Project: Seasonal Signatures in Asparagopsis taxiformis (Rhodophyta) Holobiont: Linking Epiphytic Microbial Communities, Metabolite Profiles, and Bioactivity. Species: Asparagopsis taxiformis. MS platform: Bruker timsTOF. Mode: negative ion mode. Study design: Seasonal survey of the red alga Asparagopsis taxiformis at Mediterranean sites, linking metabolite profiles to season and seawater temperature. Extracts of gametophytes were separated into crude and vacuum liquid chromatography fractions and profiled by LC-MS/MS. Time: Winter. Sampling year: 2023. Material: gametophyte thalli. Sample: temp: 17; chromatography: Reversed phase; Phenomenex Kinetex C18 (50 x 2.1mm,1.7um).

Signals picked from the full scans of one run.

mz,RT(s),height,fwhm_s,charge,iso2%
456.271,572,2.3e3,23,-,-
305.004,574,2.9e3,19,-,-
345.017,574,2.3e3,18,-,-
421.282,574,1.4e3,47,-,-
411.170,574,1.2e3,16,-,-
706.392,576,1.2e3,18,-,-
343.268,576,1.1e3,14,-,-
488.258,578,2.6e3,9,-,-
612.273,578,2.0e3,9,-,-
286.741,578,1.1e3,14,-,-
638.273,579,2.1e3,7,-,-
188.906,579,1.6e3,7,-,-
854.841,581,2.7e3,7,-,-
734.310,581,2.1e3,7,-,-
435.297,581,1.7e3,62,-,-
130.944,581,1.4e3,17,-,-
625.561,584,2.5e3,9,-,-
118.918,586,2.6e3,93,-,-
223.029,586,1.6e3,7,-,-
417.341,587,2.7e3,35,-,-
415.321,590,2.2e3,6,-,-
595.381,590,1.8e3,26,-,-
511.262,590,1.2e3,15,-,-
493.353,591,2.9e3,5,-,-
136.892,594,1.8e3,69,-,-
448.244,596,2.8e3,9,-,-
468.251,596,2.2e3,7,-,-
528.270,596,1.8e3,7,-,-
656.300,598,1.3e3,7,-,-
442.266,600,1.6e3,41,-,-
240.793,602,2.1e3,32,-,-
345.016,602,2.1e3,18,-,-
305.004,604,2.5e3,18,-,-
242.791,604,2.3e3,36,-,-
481.303,604,2.0e3,124,-,-
536.295,605,2.7e3,13,-,-
560.279,605,1.7e3,11,-,-
703.300,605,1.6e3,11,-,-
667.309,605,1.5e3,13,-,-
681.323,607,1.6e3,15,-,-
